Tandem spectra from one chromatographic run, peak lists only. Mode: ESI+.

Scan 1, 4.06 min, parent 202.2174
158.1905   123 / 202.2172   999

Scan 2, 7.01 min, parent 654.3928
133.0853   139 / 144.0772   57 / 166.0896   52 / 177.1169   90 / 654.3849   999

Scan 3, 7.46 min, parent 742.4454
124.0784   32 / 133.0856   87 / 144.0761   58 / 147.0789   31 / 155.0991   26 / 166.0884   90 / 177.1104   90 / 188.1024   50 / 191.1062   27 / 209.1225   29 / 221.1411   39 / 233.1909   93 / 277.2181   94 / 278.2183   27 / 363.1809   51 / 375.2095   29 / 407.2024   58 / 451.2227   35 / 495.2535   39 / 539.2695   26 / 698.9204   33 / 739.9413   32 / 740.4425   36 / 742.4372   999

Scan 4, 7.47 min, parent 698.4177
102.0667   24 / 121.0645   29 / 122.0682   9 / 124.0821   11 / 133.0861   70 / 144.0772   49 / 146.0946   13 / 147.0799   13 / 149.0947   10 / 155.0994   19 / 165.0915   25 / 166.0907   49 / 177.1136   48 / 188.1037   19 / 221.1381   13 / 233.1903   62 / 234.1946   12 / 277.2156   58 / 278.2171   14 / 282.1812   13 / 287.1418   8 / 363.1785   20 / 407.2061   33 / 408.2111   17 / 451.2280   36 / 452.2318   11 / 495.2546   25 / 539.2819   8 / 695.4020   22 / 695.9045   15 / 698.4120   999

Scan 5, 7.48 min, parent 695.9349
121.0653   288 / 122.0613   124 / 124.0806   167 / 133.0865   670 / 144.0780   796 / 147.0799   303 / 149.0952   120 / 155.0980   144 / 165.0929   325 / 166.0912   571 / 177.1131   669 / 188.1040   445 / 203.1145   125 / 209.1163   148 / 210.1173   231 / 221.1388   209 / 225.1254   132 / 233.1900   999 / 234.1926   203 / 243.1171   146 / 277.2171   905 / 278.2189   157 / 363.1800   238 / 364.1831   142 / 407.2043   477 / 408.2050   179 / 451.2281   487 / 452.2365   151 / 495.2599   375 / 507.2792   122 / 539.2825   123

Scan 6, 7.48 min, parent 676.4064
102.0676   11 / 121.0655   23 / 124.0806   13 / 133.0870   59 / 144.0769   20 / 146.0947   8 / 147.0804   15 / 155.0981   9 / 163.1098   9 / 165.0914   27 / 166.0918   15 / 177.1123   48 / 188.1039   17 / 209.1146   10 / 210.1158   14 / 221.1389   9 / 233.1902   47 / 234.1943   11 / 277.2157   31 / 278.2204   10 / 363.1780   12 / 407.2031   30 / 408.2065   7 / 451.2314   25 / 452.2310   9 / 495.2561   22 / 496.2560   10 / 539.2829   7 / 673.3895   23 / 673.8909   9 / 676.3989   999

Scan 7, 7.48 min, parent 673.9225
102.0679   219 / 121.0647   330 / 124.0802   137 / 133.0869   859 / 135.0813   106 / 144.0771   450 / 146.0951   169 / 147.0820   238 / 149.0974   100 / 155.0976   149 / 165.0912   261 / 166.0896   419 / 177.1135   555 / 188.1031   328 / 209.1155   117 / 210.1162   205 / 221.1388   209 / 232.1287   106 / 233.1906   999 / 234.1927   161 / 277.2171   602 / 278.2204   143 / 304.1960   90 / 363.1759   233 / 407.2031   377 / 451.2279   427 / 452.2278   105 / 495.2558   269 / 496.2575   107 / 539.2846   122 / 551.3029   103

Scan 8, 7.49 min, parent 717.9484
121.0651   220 / 133.0868   764 / 144.0768   863 / 146.0938   250 / 147.0800   432 / 149.0958   207 / 155.0972   223 / 165.0913   309 / 166.0920   461 / 177.1101   819 / 188.1026   243 / 210.1156   516 / 221.1387   281 / 232.1294   220 / 233.1913   999 / 234.1900   280 / 259.2037   235 / 277.2177   926 / 278.2181   356 / 304.1936   180 / 309.1924   235 / 363.1779   309 / 407.2008   515 / 408.2084   316 / 451.2261   704 / 495.2576   390 / 539.2772   200 / 676.3983   212

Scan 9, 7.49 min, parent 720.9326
121.0651   40 / 133.0867   60 / 144.0768   76 / 155.0957   28 / 165.0892   79 / 166.0906   28 / 177.1136   58 / 233.1901   132 / 259.2024   35 / 363.1811   41 / 407.2006   60 / 451.2246   53 / 717.9179   31 / 718.4355   28 / 720.9255   999

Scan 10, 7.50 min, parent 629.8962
102.0671   146 / 121.0653   441 / 124.0804   222 / 133.0865   999 / 144.0768   349 / 146.0934   125 / 147.0813   260 / 149.0956   195 / 155.0989   210 / 165.0910   273 / 166.0907   303 / 177.1129   582 / 188.1027   190 / 209.1180   133 / 210.1167   153 / 221.1395   175 / 233.1894   764 / 234.1934   176 / 277.2156   606 / 278.2198   126 / 363.1775   229 / 407.2032   359 / 451.2270   327 / 495.2554   252 / 496.2567   102

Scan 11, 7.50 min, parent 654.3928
102.0677   22 / 121.0651   26 / 124.0816   13 / 133.0867   59 / 144.0766   18 / 146.0939   10 / 147.0817   20 / 149.0953   9 / 155.1002   14 / 163.1120   8 / 165.0919   19 / 166.0910   25 / 168.1064   7 / 177.1136   51 / 178.1158   8 / 188.1033   12 / 210.1180   11 / 221.1386   18 / 233.1900   55 / 234.1974   11 / 277.2154   49 / 278.2205   9 / 363.1790   21 / 364.1801   7 / 407.2046   23 / 408.2134   7 / 451.2281   23 / 452.2335   8 / 495.2560   14 / 496.2559   8 / 539.2820   10 / 651.3798   24 / 651.8806   18 / 652.3835   15 / 652.8879   9 / 654.3875   999

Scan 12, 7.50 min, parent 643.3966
121.0651   528 / 124.0797   98 / 131.0735   117 / 133.0870   958 / 144.0773   499 / 147.0802   347 / 149.0958   134 / 155.0973   103 / 165.0921   402 / 166.0906   505 / 175.0992   162 / 177.1129   684 / 178.1190   103 / 188.1028   227 / 221.1385   232 / 233.1906   999 / 234.1924   139 / 259.2050   158 / 277.2165   755 / 278.2200   203 / 363.1786   379 / 364.1805   132 / 407.2030   713 / 408.2042   253 / 451.2288   841 / 452.2303   243 / 495.2539   502 / 496.2565   224 / 539.2836   304 / 640.3502   150

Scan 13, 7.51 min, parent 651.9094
102.0676   244 / 121.0656   556 / 124.0784   159 / 131.0700   150 / 133.0858   838 / 135.0805   103 / 144.0764   556 / 147.0813   193 / 149.0969   112 / 155.0999   144 / 165.0901   261 / 166.0897   230 / 177.1121   794 / 178.1160   113 / 188.1043   141 / 210.1168   158 / 221.1380   248 / 233.1894   999 / 234.1948   114 / 259.2054   102 / 265.1677   106 / 277.2155   614 / 278.2200   113 / 363.1798   165 / 407.2022   541 / 408.2025   130 / 451.2295   337 / 452.2309   112 / 495.2537   273 / 496.2619   180

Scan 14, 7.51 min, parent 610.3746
102.0673   327 / 121.0656   541 / 124.0814   257 / 133.0862   999 / 135.0812   175 / 144.0771   209 / 146.0942   143 / 147.0809   368 / 149.0964   193 / 155.0990   287 / 159.1150   89 / 165.0914   382 / 166.0906   154 / 177.1124   616 / 209.1173   105 / 210.1160   95 / 221.1386   197 / 233.1905   859 / 234.1942   202 / 259.2033   98 / 277.2163   557 / 278.2206   120 / 363.1789   155 / 407.2039   252 / 408.2080   119 / 451.2295   230 / 495.2587   178 / 607.3527   354 / 607.8516   434 / 608.3528   247

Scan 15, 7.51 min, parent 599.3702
93.0702   88 / 102.0667   154 / 121.0647   529 / 133.0862   874 / 135.0815   89 / 144.0771   388 / 147.0806   393 / 149.0971   127 / 165.0916   386 / 166.0913   315 / 177.1121   799 / 221.1385   168 / 233.1905   999 / 234.1946   205 / 259.2056   128 / 277.2161   684 / 278.2185   168 / 363.1778   441 / 364.1824   91 / 407.2043   922 / 408.2061   191 / 451.2300   869 / 452.2317   262 / 495.2533   595 / 496.2577   165 / 539.2819   255 / 583.3051   103

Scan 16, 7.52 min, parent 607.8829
102.0681   209 / 121.0650   480 / 124.0810   140 / 133.0861   999 / 135.0799   75 / 144.0773   244 / 146.0938   114 / 147.0808   302 / 149.0951   98 / 155.0977   152 / 163.1116   100 / 165.0911   283 / 166.0920   206 / 177.1134   502 / 188.1039   112 / 191.1084   92 / 209.1185   135 / 221.1396   155 / 233.1902   817 / 234.1933   178 / 277.2166   409 / 278.2205   98 / 363.1788   137 / 407.2048   278 / 408.2051   102 / 451.2289   306 / 495.2580   218 / 539.2792   82

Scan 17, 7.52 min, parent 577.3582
102.0697   119 / 121.0657   639 / 124.0803   97 / 133.0866   897 / 144.0781   361 / 147.0810   413 / 149.0957   218 / 150.0679   94 / 155.0998   93 / 163.1131   112 / 165.0918   332 / 166.0900   236 / 175.0971   89 / 177.1131   609 / 188.1048   122 / 209.1169   94 / 221.1389   223 / 233.1910   999 / 234.1945   308 / 277.2168   732 / 278.2186   197 / 363.1788   415 / 364.1816   121 / 407.2042   961 / 408.2075   216 / 451.2302   837 / 452.2332   192 / 495.2576   596 / 496.2614   148 / 539.2831   196 / 569.3158   147

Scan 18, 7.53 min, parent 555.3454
102.0671   107 / 121.0654   583 / 131.0697   104 / 133.0864   792 / 144.0780   322 / 147.0810   389 / 149.0964   131 / 155.0993   91 / 165.0916   365 / 166.0921   228 / 175.0979   98 / 177.1135   539 / 188.1021   112 / 209.1165   119 / 221.1389   172 / 233.1907   999 / 234.1942   221 / 259.2056   89 / 277.2166   544 / 278.2196   140 / 331.1707   91 / 363.1781   451 / 364.1799   98 / 407.2032   912 / 408.2079   182 / 419.2252   89 / 451.2314   842 / 452.2331   237 / 495.2566   541 / 496.2580   155 / 539.2792   160

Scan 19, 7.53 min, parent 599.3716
119.0848   99 / 121.0649   541 / 133.0864   755 / 134.0899   122 / 135.0817   125 / 144.0767   335 / 147.0811   239 / 149.0951   113 / 165.0911   290 / 166.0915   270 / 175.0957   119 / 177.1125   532 / 188.1034   83 / 210.1145   103 / 221.1385   160 / 233.1906   999 / 234.1932   174 / 259.2072   119 / 277.2172   581 / 278.2213   139 / 331.1751   86 / 363.1782   327 / 364.1794   106 / 407.2043   749 / 408.2058   208 / 451.2303   826 / 452.2316   212 / 495.2552   491 / 496.2592   137 / 539.2815   162

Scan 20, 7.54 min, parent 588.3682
93.0717   48 / 102.0682   249 / 111.0731   62 / 119.0503   57 / 121.0651   592 / 124.0814   157 / 131.0748   51 / 133.0863   999 / 144.0750   75 / 146.0940   111 / 147.0804   242 / 149.0951   130 / 155.0988   174 / 163.1133   55 / 165.0919   286 / 166.0899   71 / 168.1068   54 / 175.0990   64 / 177.1131   400 / 178.1141   49 / 209.1167   72 / 221.1386   81 / 233.1904   680 / 234.1933   163 / 277.2163   413 / 278.2178   105 / 407.2042   120 / 451.2313   118 / 495.2532   49 / 539.2834   54 / 585.3387   348 / 585.8419   265 / 586.3420   161 / 586.8355   95

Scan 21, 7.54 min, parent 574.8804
102.0677   170 / 119.0859   84 / 121.0656   568 / 122.0669   72 / 124.0818   128 / 131.0686   94 / 133.0862   859 / 135.0803   102 / 144.0773   295 / 146.0936   89 / 147.0806   368 / 149.0953   88 / 155.0999   107 / 161.0449   104 / 163.1122   124 / 165.0915   309 / 166.0919   167 / 177.1133   466 / 188.1039   88 / 209.1171   103 / 221.1389   110 / 233.1900   999 / 234.1941   276 / 277.2164   605 / 278.2198   153 / 363.1796   280 / 364.1830   87 / 407.2034   606 / 408.2034   102 / 451.2301   539 / 452.2321   116 / 495.2548   389 / 496.2573   121 / 539.2817   161 / 569.3135   76

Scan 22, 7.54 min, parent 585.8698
102.0678   325 / 103.0536   82 / 119.0486   80 / 121.0649   850 / 122.0683   91 / 124.0810   329 / 131.0717   79 / 133.0864   999 / 134.0891   98 / 135.0815   136 / 144.0765   183 / 146.0937   141 / 147.0814   413 / 149.0945   74 / 155.0989   111 / 163.1141   73 / 165.0920   282 / 166.0909   134 / 175.0976   78 / 177.1131   425 / 188.1034   109 / 193.1226   93 / 199.0899   86 / 199.1296   91 / 209.1188   76 / 221.1374   96 / 232.1278   85 / 233.1904   973 / 234.1918   83 / 277.2175   464 / 278.2210   92 / 407.2060   193 / 451.2277   198 / 495.2531   122

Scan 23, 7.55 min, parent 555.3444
102.0681   157 / 119.0848   86 / 121.0651   457 / 124.0814   113 / 131.0705   105 / 133.0862   700 / 144.0765   333 / 146.0927   84 / 147.0804   381 / 149.0961   127 / 163.1125   88 / 165.0908   258 / 166.0901   211 / 175.1021   80 / 177.1133   425 / 209.1171   85 / 221.1386   97 / 233.1904   999 / 234.1935   165 / 277.2164   465 / 278.2180   120 / 331.1704   74 / 363.1786   384 / 364.1840   87 / 407.2035   650 / 408.2074   142 / 451.2307   859 / 452.2312   158 / 495.2544   548 / 496.2596   134 / 539.2823   149

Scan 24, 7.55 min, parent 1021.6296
133.0863   9 / 177.1133   5 / 277.2160   13 / 278.2199   8 / 519.2941   7 / 541.3145   11 / 1017.6779   17 / 1018.6807   11 / 1019.6928   6 / 1021.6292   999

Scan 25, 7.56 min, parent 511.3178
102.0669   146 / 119.0485   80 / 121.0657   806 / 122.0666   133 / 124.0810   140 / 133.0860   739 / 134.0877   73 / 135.0813   120 / 144.0778   177 / 147.0810   346 / 148.0837   71 / 149.0962   190 / 150.0674   86 / 155.0985   105 / 163.1110   87 / 165.0915   314 / 166.0918   123 / 177.1133   364 / 221.1378   93 / 233.1905   999 / 234.1938   166 / 277.2162   416 / 278.2177   87 / 363.1777   342 / 364.1808   92 / 407.2037   656 / 408.2069   165 / 451.2307   630 / 452.2309   167 / 495.2548   496 / 496.2592   109

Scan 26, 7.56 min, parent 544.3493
102.0674   300 / 103.0548   82 / 107.0832   61 / 119.0495   56 / 119.0851   75 / 121.0652   999 / 122.0686   100 / 124.0814   242 / 131.0730   51 / 133.0860   749 / 134.0899   88 / 135.0837   54 / 146.0945   99 / 147.0809   240 / 148.0855   51 / 149.0953   144 / 155.0985   147 / 163.1119   54 / 165.0907   311 / 166.0933   83 / 175.0952   71 / 177.1137   413 / 191.1088   66 / 221.1365   72 / 233.1904   700 / 234.1931   129 / 271.1554   59 / 277.2157   366 / 278.2207   90 / 363.1765   53 / 407.2003   64 / 451.2247   84 / 495.2540   83 / 541.3132   347 / 541.8138   326 / 542.3154   158

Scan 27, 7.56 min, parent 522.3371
91.0544   59 / 93.0699   83 / 102.0680   289 / 103.0555   92 / 111.0735   51 / 119.0504   66 / 119.0850   95 / 121.0654   999 / 122.0682   112 / 124.0803   250 / 133.0865   743 / 134.0898   62 / 135.0811   122 / 146.0934   87 / 147.0805   321 / 148.0859   43 / 149.0960   181 / 150.0675   57 / 155.0991   148 / 163.1149   44 / 165.0915   416 / 166.0927   89 / 168.1076   51 / 177.1138   345 / 178.1160   55 / 209.1171   91 / 221.1400   50 / 233.1902   629 / 234.1922   132 / 277.2169   329 / 278.2217   102 / 407.2042   42 / 519.2986   370 / 519.8011   447 / 520.3010   111 / 520.8030   53

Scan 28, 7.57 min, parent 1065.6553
131.0680   7 / 133.0855   19 / 175.0964   6 / 177.1127   16 / 178.1152   6 / 221.1382   6 / 233.1872   8 / 234.1960   5 / 277.2148   17 / 278.2204   13 / 321.2436   8 / 322.2484   6 / 563.3260   9 / 563.8276   7 / 1044.6714   7 / 1061.7074   28 / 1062.7019   22 / 1063.7185   12 / 1065.6522   999

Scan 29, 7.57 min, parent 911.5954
121.0654   165 / 131.0714   94 / 133.0868   728 / 134.0900   55 / 147.0799   145 / 149.0969   95 / 163.1116   45 / 165.0916   202 / 167.1072   42 / 175.0971   211 / 177.1129   500 / 178.1153   48 / 191.1073   105 / 193.1235   46 / 209.1177   65 / 211.1338   87 / 219.1223   61 / 221.1382   121 / 233.1909   594 / 234.1937   105 / 247.2062   51 / 255.1590   69 / 259.2060   149 / 265.1646   63 / 275.2368   59 / 277.2168   999 / 278.2202   169 / 303.2309   82 / 309.1915   48 / 321.2411   170 / 353.2173   46 / 911.5930   96

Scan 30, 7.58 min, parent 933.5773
277.2154   5 / 278.2193   5 / 475.2751   5 / 497.2851   8 / 929.6248   8 / 930.6229   6 / 933.5768   999

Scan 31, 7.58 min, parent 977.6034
133.0862   8 / 177.1134   10 / 233.1920   7 / 277.2163   12 / 278.2191   7 / 519.3019   6 / 973.6487   11 / 974.6558   12 / 975.6509   6 / 977.6022   999

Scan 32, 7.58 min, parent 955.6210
121.0643   166 / 131.0714   163 / 133.0865   938 / 134.0895   64 / 147.0808   212 / 149.0963   130 / 165.0915   215 / 167.1073   71 / 175.0977   322 / 177.1123   664 / 178.1160   81 / 191.1072   142 / 193.1238   88 / 209.1168   74 / 211.1347   108 / 219.1229   102 / 221.1388   215 / 231.1768   57 / 233.1906   700 / 234.1930   117 / 247.2054   68 / 255.1604   93 / 259.2063   169 / 265.1653   130 / 275.2017   62 / 275.2367   77 / 277.2164   999 / 278.2203   210 / 279.1600   58 / 303.2319   135 / 309.1914   93 / 321.2411   244 / 353.2159   62 / 397.2417   73 / 497.7878   65 / 955.6204   147

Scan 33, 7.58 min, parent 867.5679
121.0652   140 / 131.0706   153 / 133.0865   993 / 134.0887   51 / 135.0804   45 / 147.0810   170 / 149.0960   113 / 165.0912   182 / 167.1066   64 / 175.0971   240 / 177.1130   605 / 178.1158   42 / 191.1070   107 / 193.1237   62 / 209.1176   85 / 211.1332   81 / 219.1226   84 / 221.1389   138 / 233.1909   749 / 234.1938   109 / 235.1333   79 / 247.2071   49 / 255.1591   50 / 259.2059   158 / 265.1657   69 / 275.2361   59 / 277.2170   999 / 278.2196   207 / 303.2324   97 / 309.1899   60 / 321.2428   175 / 353.2160   54 / 867.5660   98

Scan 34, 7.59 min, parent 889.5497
885.5927   5 / 886.5976   7 / 889.5511   999

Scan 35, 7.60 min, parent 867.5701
121.0654   124 / 131.0707   128 / 133.0866   843 / 134.0893   54 / 135.0811   41 / 147.0812   184 / 149.0968   102 / 163.1115   57 / 165.0916   218 / 175.0975   221 / 177.1130   510 / 178.1157   45 / 191.1068   84 / 193.1231   68 / 209.1182   72 / 211.1324   57 / 219.1240   53 / 221.1382   157 / 233.1908   641 / 234.1933   143 / 235.1326   45 / 247.2052   54 / 255.1591   41 / 259.2057   140 / 265.1639   77 / 275.2371   56 / 277.2174   999 / 278.2198   189 / 303.2323   77 / 309.1896   73 / 321.2417   162 / 322.2447   42 / 453.2592   51 / 867.5656   87

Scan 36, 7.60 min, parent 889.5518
475.2708   5 / 885.5955   7 / 889.5515   999

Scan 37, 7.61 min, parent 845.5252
845.5257   999

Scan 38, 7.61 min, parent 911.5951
117.0924   53 / 121.0654   95 / 131.0697   165 / 133.0868   899 / 134.0912   69 / 147.0813   209 / 149.0987   88 / 165.0915   156 / 167.1063   76 / 175.0979   226 / 177.1117   648 / 178.1171   68 / 191.1077   82 / 193.1228   62 / 211.1331   67 / 219.1232   86 / 221.1392   83 / 233.1914   549 / 234.1926   107 / 235.1332   70 / 255.1620   65 / 259.2051   183 / 265.1649   117 / 275.2002   54 / 275.2358   78 / 277.2168   999 / 278.2206   210 / 303.2304   123 / 309.1921   52 / 319.2249   54 / 321.2429   143 / 322.2454   49 / 353.2188   61 / 475.2716   59 / 475.7757   51 / 911.5888   105

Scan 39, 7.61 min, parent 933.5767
175.0944   5 / 177.1097   6 / 221.1407   5 / 233.1898   6 / 277.2163   5 / 278.2234   5 / 929.6265   8 / 930.6215   9 / 933.5741   999

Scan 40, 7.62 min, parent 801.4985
801.4986   999

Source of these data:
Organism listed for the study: Homo sapiens
Instrument: maXis
Material: child mattress dust
Health: no asthma
Title: Mattress Dust
MassIVE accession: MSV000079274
